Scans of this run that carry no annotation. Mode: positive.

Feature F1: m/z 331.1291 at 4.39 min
275.0031:1.00 174.9305:0.92 231.0031:0.48 83.0173:0.16 227.0805:0.11 180.9533:0.09 101.0299:0.06 313.1944:0.05 301.0292:0.02

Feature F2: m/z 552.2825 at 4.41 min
433.1522:1.00 465.1787:0.80 387.1917:0.77 331.1289:0.38 377.0910:0.20 409.1178:0.20 369.1823:0.09 544.4609:0.05 151.1544:0.04 164.9226:0.04 340.1442:0.04 507.2941:0.04

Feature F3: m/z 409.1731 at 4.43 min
377.0117:1.00 331.0588:0.62 391.1875:0.14 353.1348:0.04 352.0688:0.04 392.2616:0.04 390.3246:0.04 309.1247:0.04 283.1298:0.04 351.0890:0.03 348.2632:0.02 381.2416:0.02 379.3046:0.02 349.1880:0.02

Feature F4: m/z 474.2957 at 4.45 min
331.1295:1.00 387.1919:0.57 455.3492:0.04 438.3439:0.04 437.3387:0.03

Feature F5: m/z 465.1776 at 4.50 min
433.0677:1.00 387.1319:0.66 409.0516:0.24 331.0833:0.05 377.0276:0.03 447.1631:0.03 386.2825:0.02

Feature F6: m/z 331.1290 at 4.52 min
275.0787:1.00 174.9889:0.88 231.0601:0.47 83.0434:0.16 227.0985:0.09 181.0057:0.08 101.0899:0.08 313.2221:0.03 275.7324:0.02 301.0915:0.02

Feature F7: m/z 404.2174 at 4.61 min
386.3685:1.00 387.3227:0.64 385.2824:0.42 360.3926:0.28 254.8156:0.23 368.3250:0.21 361.3064:0.19 268.9643:0.19 230.8733:0.15 322.0128:0.14 107.0871:0.12 357.2715:0.12 306.2745:0.11 270.1081:0.11 158.1097:0.11 349.0733:0.11 147.1720:0.10 279.1930:0.09 164.7921:0.09 344.3280:0.08 319.1807:0.08 292.2888:0.08

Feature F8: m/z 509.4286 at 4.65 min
356.2263:1.00 478.3610:0.29 154.0719:0.29 453.0997:0.24 491.3192:0.13 123.0658:0.03 357.3691:0.02

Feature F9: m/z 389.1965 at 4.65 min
333.1349:1.00 332.1331:0.29 389.1989:0.13 277.0721:0.06 175.0149:0.06 176.0185:0.04 177.0196:0.04 276.0700:0.03 331.1302:0.03 233.0825:0.03 232.0801:0.03 231.0776:0.02

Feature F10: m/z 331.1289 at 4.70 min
275.0961:1.00 174.9709:0.84 231.0775:0.46 313.2131:0.18 227.1462:0.11 181.0975:0.08 101.0424:0.07 243.2451:0.03 285.2761:0.03 189.0137:0.02

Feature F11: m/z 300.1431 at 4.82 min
282.2823:1.00 283.3202:0.94 149.0701:0.29 269.7386:0.24 222.1753:0.23 257.1788:0.21 215.1692:0.20 264.0128:0.19 169.1249:0.12 285.2095:0.11 97.1073:0.11 213.9278:0.10 199.2061:0.09 255.2463:0.06 127.1622:0.06 155.9878:0.06 258.9697:0.05 268.1999:0.05

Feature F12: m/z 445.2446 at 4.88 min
427.2160:1.00 409.2810:0.57 429.1295:0.31 333.0703:0.26 399.3951:0.25 391.3997:0.13 263.1024:0.12 319.1666:0.10 385.1375:0.09 413.0957:0.08 329.3083:0.07 317.3040:0.07 307.2659:0.07 325.3654:0.07 297.2432:0.06 221.1033:0.05 337.3767:0.05 389.4727:0.05 357.4163:0.05 327.3560:0.05 261.2422:0.05 343.2947:0.04

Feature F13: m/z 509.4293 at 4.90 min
356.2121:1.00 478.3497:0.31 154.0764:0.29 453.0948:0.16 491.2241:0.11 339.2969:0.03 123.0020:0.03 473.4461:0.02 340.2637:0.02

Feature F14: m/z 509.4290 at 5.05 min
356.1915:1.00 478.2833:0.28 154.0442:0.26 491.2863:0.13 453.0772:0.07 339.1808:0.05 340.2970:0.05 123.0614:0.03 357.2862:0.02

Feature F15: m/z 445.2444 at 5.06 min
427.3200:1.00 445.2383:0.82 220.9724:0.53 263.2367:0.49 409.3090:0.44 202.9622:0.43 385.3079:0.42 363.3615:0.25 399.3290:0.24 130.9972:0.24 417.8966:0.23 255.1861:0.22 95.0852:0.22 133.0059:0.22 236.9648:0.18 131.8513:0.17

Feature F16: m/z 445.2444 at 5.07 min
427.3883:1.00 409.2256:0.34 428.9849:0.31 333.1443:0.22 391.3075:0.16 307.3364:0.14 263.1595:0.14 325.3016:0.14 399.2817:0.12 401.2408:0.10 385.3341:0.09 245.2047:0.08 317.1848:0.08 251.0923:0.07 389.1610:0.06 362.9892:0.05 183.0283:0.05 327.7753:0.05 331.2943:0.05 417.3674:0.05 202.9937:0.04 313.2579:0.04

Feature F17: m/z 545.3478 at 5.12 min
509.3513:1.00 527.2451:0.25 513.3129:0.13 487.2941:0.13 485.1737:0.09 489.1065:0.08 423.3397:0.08 526.4432:0.06 501.2051:0.06 375.1312:0.05 508.6961:0.04 485.9575:0.04 528.3116:0.03 377.2215:0.03 391.2668:0.02 419.1846:0.02 245.0505:0.02

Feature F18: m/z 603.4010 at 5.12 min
287.2360:1.00 155.0103:0.57 269.2255:0.41 361.2730:0.25 545.3108:0.24 203.1781:0.23 505.3214:0.22 441.2371:0.16 189.1640:0.15 317.0691:0.13 166.8561:0.13 261.9222:0.13 251.1498:0.12 418.2865:0.12 360.7359:0.12 91.0477:0.11 254.1606:0.11 324.0580:0.11 170.0759:0.11 214.2072:0.10 191.1856:0.10 148.1459:0.10

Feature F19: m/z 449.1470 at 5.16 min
393.0743:1.00 431.3406:0.60 413.3144:0.14 430.3853:0.09 403.4082:0.03 412.3770:0.02

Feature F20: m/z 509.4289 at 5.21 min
356.2618:1.00 154.0620:0.26 478.3434:0.26 453.1948:0.10 491.4078:0.08 339.3575:0.04 123.1307:0.03 454.2049:0.03 449.3381:0.03

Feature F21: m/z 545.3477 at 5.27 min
509.4322:1.00 527.3584:0.26 489.1479:0.15 485.3038:0.09 419.1674:0.09 488.1752:0.06 381.3960:0.06 472.4399:0.05 513.3127:0.05 205.8275:0.04 528.3910:0.04 416.1683:0.03 245.0417:0.03 459.9171:0.02 361.2088:0.02 389.2256:0.02 526.4819:0.02

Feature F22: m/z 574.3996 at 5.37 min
557.3109:1.00 556.4377:0.77 487.2607:0.53 431.2163:0.20 489.0589:0.20 515.0155:0.18 555.5288:0.18 542.4841:0.18 514.0925:0.14 515.9357:0.09 266.2316:0.08 543.2476:0.08 401.2624:0.08 481.5288:0.07 530.1655:0.07 517.3199:0.07 565.9220:0.06 511.1876:0.06 262.2432:0.06 414.1217:0.06 461.3206:0.06 273.1579:0.06

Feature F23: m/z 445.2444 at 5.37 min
307.2629:1.00 427.3199:0.67 409.3093:0.39 263.2375:0.26 308.2654:0.26 399.3260:0.25 325.2722:0.24 245.2265:0.21 385.3064:0.20 335.8170:0.12 241.9775:0.12 300.1395:0.12 409.1516:0.11 165.8254:0.10 201.9460:0.10 190.9911:0.10 114.9865:0.09 350.2812:0.09

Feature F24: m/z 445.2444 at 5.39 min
427.3170:1.00 409.4078:0.24 307.2716:0.18 325.2996:0.12 363.1204:0.11 429.0876:0.11 385.2252:0.09 399.4196:0.09 263.2721:0.07 333.1926:0.07 391.3410:0.06 401.1678:0.06 264.1581:0.05 311.2081:0.04 381.7884:0.04 221.2819:0.04 428.3065:0.04 387.1155:0.04 138.1676:0.04 404.1774:0.04 245.1892:0.03 251.2545:0.03

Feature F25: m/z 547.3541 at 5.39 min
305.1418:1.00 515.3682:0.76 323.1523:0.70 377.1955:0.52 371.1638:0.35 529.5054:0.34 528.5210:0.32 170.0976:0.30 509.0464:0.30 133.0807:0.28 414.4728:0.28 403.2145:0.28 270.1123:0.27 374.1825:0.26 98.9647:0.24 118.0067:0.23

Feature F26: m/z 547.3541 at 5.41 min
529.3005:1.00 530.2931:0.78 509.4934:0.61 362.2136:0.50 515.4024:0.41 511.2105:0.35 323.1761:0.32 487.2561:0.30 528.4174:0.18 488.5385:0.12 459.2653:0.11 489.2480:0.11 464.9637:0.09 417.2599:0.09 419.0884:0.08 433.3578:0.07 403.1713:0.07 321.0435:0.07 490.1342:0.06 491.2460:0.06 305.1507:0.06 379.0707:0.06

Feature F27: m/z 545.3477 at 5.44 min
509.4252:1.00 527.3382:0.15 528.2869:0.07 530.6381:0.07 501.2992:0.05 447.5197:0.05 531.2477:0.05 264.9186:0.04 525.1775:0.04 387.1085:0.04 251.2527:0.04 363.1816:0.04 397.4342:0.03 485.3263:0.03 425.3236:0.02 512.3348:0.02 419.0767:0.02 205.2106:0.02 321.2822:0.02 365.3850:0.02

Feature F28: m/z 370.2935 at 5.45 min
123.0094:1.00 154.0682:0.35 198.9993:0.29 311.0815:0.17 217.0913:0.12 81.0255:0.10 98.0686:0.09 339.1841:0.08 85.0833:0.06 95.0625:0.05 352.2472:0.04 338.1617:0.03 135.0130:0.02 257.1669:0.02 121.1011:0.02 124.9902:0.02 161.0366:0.02

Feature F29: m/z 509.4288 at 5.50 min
356.1951:1.00 154.0294:0.29 478.3645:0.28 453.1870:0.18 339.1627:0.13 491.3613:0.12 454.2294:0.04 340.2026:0.03 357.1780:0.02 123.0780:0.02

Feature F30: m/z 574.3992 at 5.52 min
375.1710:1.00 431.2337:0.59 351.7639:0.14 487.2936:0.13 275.3107:0.13 164.9216:0.12 556.3475:0.12 133.0854:0.11 510.5744:0.11 133.9259:0.11 126.9888:0.11 339.9799:0.10 173.0120:0.10 161.1929:0.10 235.9870:0.10

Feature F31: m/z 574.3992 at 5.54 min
487.3048:1.00 556.3456:0.77 557.3381:0.58 514.3088:0.44 555.5153:0.40 431.2171:0.30 542.4455:0.27 516.6733:0.26 493.2976:0.14 517.4733:0.11 541.4076:0.10 463.3152:0.10 351.3843:0.10 457.3344:0.09 515.4404:0.09 471.3798:0.08 418.3154:0.08 548.8965:0.07 531.2518:0.07 133.0650:0.06 327.2711:0.06 537.5947:0.06

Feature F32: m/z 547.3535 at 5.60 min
515.3714:1.00 528.5120:0.65 529.5073:0.58 177.1121:0.52 455.0649:0.50 214.2289:0.48 130.8779:0.41

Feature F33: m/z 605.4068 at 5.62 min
147.0806:1.00 118.1214:0.56 164.9216:0.51 547.2229:0.50 522.2583:0.39 309.2433:0.39 587.3553:0.35 420.5038:0.33 586.5816:0.32 91.1121:0.32 449.2378:0.31 265.8464:0.31 136.9561:0.31 289.9096:0.28 468.3783:0.27 323.2771:0.27 435.9719:0.27 160.1866:0.26 247.2089:0.26 227.9983:0.26

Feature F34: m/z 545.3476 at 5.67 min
509.3441:1.00 545.3399:0.48 527.3850:0.24 184.1668:0.18 526.2811:0.15 433.2635:0.09 501.3782:0.08 362.1548:0.06 401.4421:0.06 285.2316:0.05 415.3582:0.05 503.5135:0.05 513.4776:0.04 281.0098:0.04 491.3891:0.03 486.3756:0.03 500.3969:0.03 186.1307:0.03 484.2189:0.03 314.3546:0.03 385.2169:0.02 257.0161:0.02

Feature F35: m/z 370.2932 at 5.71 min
123.0531:1.00 154.1173:0.34 199.0804:0.22 339.3270:0.09 217.0322:0.08 98.0781:0.07 314.2753:0.04 311.3295:0.03 95.0942:0.03 198.0539:0.02

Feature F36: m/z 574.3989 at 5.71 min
375.1692:1.00 431.2333:0.84 487.2983:0.23 377.1927:0.14 103.9020:0.09 306.0705:0.09 410.3050:0.09 204.9287:0.09 122.0520:0.07

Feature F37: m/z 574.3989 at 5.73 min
487.1816:1.00 452.4178:0.67 451.3624:0.54 556.4102:0.47 431.1287:0.33 555.2507:0.27 557.3529:0.25 420.3204:0.21 542.3205:0.19 419.3310:0.14 514.2869:0.08 515.1298:0.08 541.3708:0.07 417.2983:0.05 484.4248:0.05 517.0657:0.04 407.2838:0.04 448.2181:0.04 506.0818:0.04 539.2968:0.04 519.4170:0.04 488.9922:0.04

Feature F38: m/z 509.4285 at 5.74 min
356.2781:1.00 453.2192:0.41 154.1419:0.29 478.4566:0.28 491.3823:0.10 454.1809:0.08 339.3522:0.04 123.0873:0.02 357.2770:0.02

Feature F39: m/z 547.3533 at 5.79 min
529.2865:1.00 530.2976:0.51 487.2248:0.27 538.2422:0.23 511.4410:0.19 475.4829:0.14 323.1714:0.13 488.4062:0.12 538.9540:0.10 455.3009:0.09 512.3846:0.09 503.4448:0.08 509.4784:0.08 515.4669:0.07 493.3721:0.06 431.3863:0.05 280.2279:0.04 405.3236:0.04 489.2085:0.04 376.2084:0.04 433.4570:0.04 335.2962:0.03

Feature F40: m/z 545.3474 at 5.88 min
509.3904:1.00 527.4880:0.77 184.0703:0.29 368.3504:0.24 517.2846:0.22 526.3264:0.21 483.1501:0.19 429.1175:0.17 251.1062:0.11 473.2916:0.11 485.4186:0.11 506.2077:0.10 528.2307:0.09 359.2199:0.09 484.1564:0.08 456.9182:0.07 513.2408:0.06 431.1191:0.05 445.1474:0.05 387.1888:0.05

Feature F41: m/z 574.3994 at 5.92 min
487.2681:1.00 431.0984:0.27 452.3132:0.16 451.3788:0.12 556.2855:0.12 555.4275:0.10 419.3712:0.07 557.2925:0.06 513.9368:0.04 420.3885:0.04 537.4241:0.04 541.4349:0.03 378.2159:0.03 533.2103:0.03 377.1759:0.03 466.7857:0.02

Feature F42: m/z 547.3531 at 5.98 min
529.3186:1.00 487.2571:0.62 530.3392:0.33 528.6313:0.29 488.1730:0.25 515.3073:0.24 511.4030:0.15 493.4023:0.09 364.0997:0.06 504.7661:0.06 279.2593:0.05 485.2569:0.05 431.8440:0.04 503.3546:0.04 399.3435:0.04 383.1703:0.04 445.3137:0.03 295.1414:0.03 359.2599:0.03 510.4088:0.03 443.2084:0.03 184.1023:0.03

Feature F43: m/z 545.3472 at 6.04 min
509.4521:1.00 527.2927:0.70 395.2628:0.34 501.6572:0.19 186.1952:0.17 445.4612:0.17 442.1967:0.16 485.0193:0.16 351.1184:0.14 472.4650:0.13 431.4931:0.12 508.2804:0.09 543.5947:0.08 528.2886:0.07 424.0302:0.07

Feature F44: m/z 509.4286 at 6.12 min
356.2541:1.00 478.3623:0.30 154.0762:0.26 491.2863:0.08 453.1619:0.07 123.0088:0.03 154.9892:0.02 449.3718:0.02

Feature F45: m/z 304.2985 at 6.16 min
304.2967:1.00 212.2033:0.89 91.0473:0.17 287.0899:0.13 286.2633:0.05 234.0693:0.02

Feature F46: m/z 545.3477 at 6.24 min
509.4538:1.00 527.2919:0.66 184.0199:0.36 526.2971:0.14 185.0732:0.08 485.2661:0.07 487.1969:0.05 513.3832:0.04 429.3139:0.04 473.3925:0.04 491.3845:0.03 403.3263:0.03 186.8893:0.03 255.2123:0.03 528.2768:0.03 215.0441:0.03 345.9771:0.03 404.9362:0.02 425.4148:0.02 321.3199:0.02 125.0373:0.02 461.2782:0.02

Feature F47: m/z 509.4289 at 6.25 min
356.2515:1.00 478.3562:0.24 154.0530:0.23 491.2085:0.10 123.0583:0.03 453.1183:0.02 357.2826:0.02

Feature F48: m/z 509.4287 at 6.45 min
356.2399:1.00 478.3790:0.27 154.0675:0.25 491.3120:0.09 385.2423:0.03 123.0950:0.02 492.3869:0.02

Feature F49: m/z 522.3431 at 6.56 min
184.0728:1.00 185.0764:0.41 186.0772:0.27 458.4064:0.08 468.3892:0.05 486.4016:0.04 104.1064:0.04 504.3333:0.03 504.4100:0.03 124.9992:0.02

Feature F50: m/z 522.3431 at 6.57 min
184.0105:1.00 504.2906:0.89 185.0147:0.39 503.3511:0.29 186.0237:0.26 485.3716:0.09 486.4287:0.07 457.4283:0.05 467.3525:0.04 502.3054:0.04 458.3426:0.04 468.3503:0.04

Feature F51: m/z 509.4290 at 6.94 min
356.2256:1.00 154.0422:0.29 478.3425:0.29 385.2675:0.25 491.3567:0.21 146.8743:0.08 184.0221:0.06 490.3185:0.03 363.3055:0.03 122.9819:0.03 449.3513:0.02

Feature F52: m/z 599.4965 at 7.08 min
581.5200:1.00 470.1613:0.89 273.2493:0.33 582.4693:0.30 526.3967:0.21 375.2353:0.20 517.4191:0.20 319.2173:0.17 318.3561:0.15 567.4670:0.15 580.4044:0.14 525.6975:0.12 541.4268:0.11 320.2245:0.07 563.4926:0.06 539.3853:0.06 361.3317:0.06 514.3477:0.05 374.3648:0.05 301.2766:0.05 509.2800:0.05 518.3753:0.04

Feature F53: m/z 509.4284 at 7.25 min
356.2016:1.00 478.3092:0.31 491.2474:0.31 154.0435:0.27 183.9872:0.12 385.2254:0.08 490.2616:0.05 357.2249:0.03 146.9071:0.03 363.2971:0.03 123.0090:0.03 184.9854:0.03 465.2786:0.03

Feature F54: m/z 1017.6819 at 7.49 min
522.2269:1.00 496.2366:0.99 625.3492:0.32 478.2032:0.17 504.2894:0.14 510.2332:0.07 679.3279:0.06 536.2390:0.06 958.4751:0.03 624.6643:0.02

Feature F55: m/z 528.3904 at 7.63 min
184.0728:1.00 104.1065:0.41 510.3817:0.07 489.2122:0.04 110.0345:0.04 242.1641:0.04 285.7831:0.04 193.1248:0.04 275.7512:0.03 173.1938:0.03

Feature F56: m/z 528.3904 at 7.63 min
511.3463:1.00 184.0405:0.35 510.4084:0.24

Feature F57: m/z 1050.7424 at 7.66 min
184.0729:1.00 104.1066:0.57 529.3984:0.51 522.3542:0.49 511.3881:0.09 504.3440:0.09 523.3580:0.07 530.4008:0.07 258.1095:0.03 124.9995:0.03 185.0764:0.02

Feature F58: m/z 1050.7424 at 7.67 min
529.3176:1.00 522.2903:0.98 632.3939:0.31 625.3522:0.28 511.3362:0.17 504.2757:0.16 543.3474:0.07 536.2856:0.07 528.4868:0.06 523.3146:0.03

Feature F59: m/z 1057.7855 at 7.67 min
529.3982:1.00 184.0728:0.78 104.1065:0.47 511.3877:0.17 258.1093:0.03 346.3323:0.02

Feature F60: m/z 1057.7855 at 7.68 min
529.3295:1.00 632.4395:0.28 511.3405:0.17 543.3346:0.08 528.3732:0.03 530.3822:0.02

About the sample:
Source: Homo sapiens
Acquired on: LTQ Velos ETD
Study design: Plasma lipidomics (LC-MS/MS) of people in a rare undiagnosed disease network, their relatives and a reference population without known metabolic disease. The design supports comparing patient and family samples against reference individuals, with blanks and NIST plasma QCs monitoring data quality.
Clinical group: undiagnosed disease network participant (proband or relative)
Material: blood plasma
Method: LC-MS/MS lipidomics positive mode
Project: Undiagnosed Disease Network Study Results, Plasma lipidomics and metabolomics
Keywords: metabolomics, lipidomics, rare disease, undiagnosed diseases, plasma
